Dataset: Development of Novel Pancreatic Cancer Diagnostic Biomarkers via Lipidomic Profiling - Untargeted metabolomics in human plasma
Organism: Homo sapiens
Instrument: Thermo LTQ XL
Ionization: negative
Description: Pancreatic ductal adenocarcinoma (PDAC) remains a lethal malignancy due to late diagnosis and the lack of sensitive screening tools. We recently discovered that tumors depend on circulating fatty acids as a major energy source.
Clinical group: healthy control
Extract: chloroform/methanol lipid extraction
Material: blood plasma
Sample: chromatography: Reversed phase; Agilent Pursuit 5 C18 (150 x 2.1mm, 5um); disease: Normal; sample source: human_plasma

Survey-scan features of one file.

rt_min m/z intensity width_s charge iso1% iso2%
8.17 233.2 1.1e4 108 - - -
8.20 854.6 9.5e4 10 1 50 15
8.20 127.0 1.5e4 24 - - -
8.20 610.5 1.1e4 5 - - -
8.20 163.0 9.1e3 15 - - -
8.27 239.1 9.7e3 6 - - -
8.28 250.1 5.8e4 29 - - -
8.37 830.6 1.0e5 17 1 48 13
8.42 131.1 3.9e3 5 - - -
8.55 774.5 1.0e4 7 - - -
8.63 175.0 1.3e4 11 - - -
8.63 316.9 1.0e4 10 - - -
8.63 157.0 7.0e3 6 - - -
8.65 788.6 9.2e3 6 - - -
8.68 159.1 9.3e3 40 - - -
8.74 750.5 2.0e4 10 1 48 -
8.79 115.2 6.2e3 14 - - -
8.81 856.6 3.8e4 14 1 50 -
8.81 129.0 7.6e3 14 - - -
8.81 111.0 7.3e3 11 - - -
8.92 790.6 8.0e3 8 - - -
9.00 316.9 2.2e4 13 - - -
9.00 103.0 2.1e4 16 - - -
9.00 157.0 1.0e4 14 - - -
9.00 726.5 9.7e3 6 - - -
9.00 130.0 9.2e3 12 - - -
9.00 138.0 7.7e3 6 - - -
9.00 170.9 7.4e3 7 - - -
9.02 181.0 6.3e4 17 - - -
9.02 249.0 5.7e4 14 - - -
9.02 238.9 1.0e4 12 - - -
9.03 201.1 7.6e3 37 - - -
9.06 344.0 9.2e3 79 - - -
9.13 111.0 8.0e3 31 - - -
9.18 803.6 5.9e4 11 1 46 13
9.18 829.6 2.6e4 24 1 51 -
9.18 871.6 7.0e3 5 - - -
9.23 127.0 8.1e3 30 - - -
9.34 163.0 6.6e3 27 - - -
9.35 832.6 2.6e4 14 1 48 -
9.45 855.7 4.0e4 17 1 52 16
9.53 129.0 8.6e3 31 - - -
9.76 159.1 9.5e3 9 - - -
9.83 170.9 1.5e4 36 - - -
9.85 306.9 1.4e4 32 - - -
9.85 384.9 1.3e4 15 - - -
9.88 105.0 1.5e4 27 - - -
9.89 690.6 2.3e4 9 - - -
9.94 817.6 2.6e4 11 - - -
9.98 159.1 1.6e4 13 - - -
10.09 229.2 1.2e4 11 - - -
10.10 384.9 1.3e4 4 - - -
10.23 105.0 1.2e4 11 - - -
10.24 843.7 3.3e4 14 1 48 -
10.24 344.0 1.2e4 17 - - -
10.39 157.0 1.7e4 60 - - -
10.47 175.0 3.8e4 51 - - -
10.47 201.1 1.9e4 55 - - -
10.48 229.2 1.4e4 18 - - -
10.49 173.1 4.2e4 54 - - -
10.49 238.9 3.3e4 24 - - -
10.49 187.1 2.3e4 53 - - -
10.49 384.9 2.1e4 11 - - -
10.49 145.1 1.9e4 61 - - -
10.49 227.0 1.9e4 38 - - -
10.49 170.9 1.9e4 19 - - -
10.51 113.0 4.6e5 67 - - -
10.51 249.0 1.4e5 59 - - -
10.51 181.0 1.2e5 62 - - -
10.51 316.9 6.0e4 24 - - -
10.51 103.0 4.5e4 57 - - -
10.51 130.0 2.9e4 37 - - -
10.51 105.0 1.5e4 12 - - -
10.52 306.9 1.8e4 16 - - -
10.54 242.9 1.9e4 50 - - -
10.58 138.0 1.7e4 51 - - -
10.59 159.0 5.6e4 47 - - -
10.70 233.2 1.0e4 14 - - -
10.73 163.0 8.6e3 4 - - -
10.79 857.7 8.7e4 34 1 46 14
10.79 831.7 6.0e4 18 1 48 -
10.80 91.0 1.4e4 22 - - -
10.80 127.0 1.2e4 16 - - -
10.81 129.0 1.8e4 32 - - -
10.82 115.2 1.0e4 11 - - -
10.89 111.0 1.9e4 35 - - -
10.91 239.0 1.1e4 11 - - -
11.01 157.0 1.3e4 11 - - -
11.29 666.6 5.1e4 14 1 43 -
11.29 693.6 2.7e4 13 - - -
11.34 692.6 5.4e4 14 - - -
11.35 682.6 1.8e4 7 - - -
11.45 384.9 2.1e4 20 - - -
11.46 105.0 1.6e4 16 - - -
11.48 170.9 1.9e4 24 - - -
11.49 238.9 3.4e4 29 - - -
11.49 306.9 1.9e4 23 - - -
11.51 316.9 6.2e4 29 - - -
11.51 145.1 1.8e4 50 - - -
11.52 201.1 1.7e4 46 - - -
11.70 692.6 3.6e4 13 1 52 -
11.83 845.7 5.0e4 17 1 55 -
11.84 129.0 1.1e4 5 - - -
11.93 138.0 1.6e4 27 - - -
12.31 249.0 1.9e5 54 - - -
12.31 103.0 6.1e4 56 - - -
12.31 238.9 4.7e4 48 - - -
12.31 384.9 3.2e4 47 - - -
12.31 242.9 2.9e4 58 - - -
12.33 670.6 2.5e4 12 - - -
12.34 680.6 4.0e4 14 1 46 -
12.49 105.0 2.2e4 48 - - -
12.64 130.0 5.2e4 52 - - -
12.64 170.9 2.4e4 48 - - -
12.66 316.9 8.9e4 48 - - -
12.66 306.9 3.2e4 47 - - -
12.66 227.0 2.9e4 58 - - -
12.78 145.1 1.7e4 55 - - -
12.92 111.0 1.8e4 15 - - -
12.96 859.7 7.7e4 17 1 53 -
12.96 129.0 1.6e4 14 - - -
13.17 229.2 1.4e4 10 - - -
13.20 187.1 2.5e4 61 - - -
13.20 157.0 2.2e4 27 - - -
13.20 201.1 2.0e4 49 - - -
13.53 694.6 6.3e4 18 - - -
13.55 684.6 3.2e4 16 - - -
13.64 695.6 3.3e4 15 - - -
13.79 240.9 1.6e4 5 - - -
13.88 157.0 1.8e4 16 - - -
14.09 240.9 1.9e4 15 - - -
14.42 157.0 1.7e4 18 - - -
14.63 240.9 1.9e4 36 - - -
14.92 147.0 1.7e4 8 - - -
15.16 187.1 2.3e4 198 - - -
15.18 240.9 1.8e4 14 - - -
15.33 240.9 1.7e4 5 - - -
15.35 201.1 1.6e4 13 - - -
15.52 145.1 1.6e4 16 - - -
16.29 157.0 1.7e4 10 - - -
16.55 147.0 1.7e4 18 - - -
17.17 147.0 6.9e4 30 - - -
17.17 139.0 2.1e4 15 - - -
17.18 119.9 3.5e4 28 - - -
17.18 228.9 2.0e4 4 - - -
17.42 306.9 7.8e4 26 - - -
17.42 240.9 3.6e4 48 - - -
17.43 238.9 1.1e5 57 - - -
17.43 170.9 5.6e4 50 - - -
17.45 105.0 4.9e4 38 - - -
17.50 249.0 5.0e5 13 - - -
17.50 316.9 2.6e5 13 - - -
17.50 384.9 1.0e5 12 - - -
17.52 362.9 7.6e4 11 - - -
17.56 378.9 6.9e4 17 - - -
17.57 295.0 1.3e5 13 - - -
17.62 159.0 5.7e5 7 1 12 16
17.62 227.0 3.5e5 11 - - -
17.62 288.9 1.6e5 5 - - -
17.62 148.9 9.5e4 5 - - -
17.62 273.0 8.3e4 2 - - -
17.62 216.9 7.8e4 5 - - -
17.63 304.9 9.9e4 4 - - -
17.74 232.9 7.7e4 73 - - -
17.74 344.0 6.7e4 38 - - -
17.75 129.0 5.4e4 9 - - -
18.13 91.0 2.2e5 6 - - -
18.13 147.0 1.4e5 64 - - -
18.13 119.9 7.9e4 64 - - -
18.31 97.0 4.8e4 7 - - -
18.37 91.0 5.1e5 4 - - -
18.57 91.0 3.1e5 5 - - -
18.57 97.0 5.1e4 5 - - -
18.72 91.0 4.1e5 4 - - -
18.81 306.9 4.6e4 2 - - -
18.83 91.0 3.0e5 4 - - -
18.99 232.9 6.2e4 13 - - -
18.99 306.9 6.2e4 10 - - -
19.12 232.9 4.9e4 4 - - -
19.44 91.0 6.0e5 3 - - -
19.71 157.0 4.0e4 14 - - -
19.82 91.0 4.3e5 7 - - -
19.82 232.9 6.6e4 4 - - -
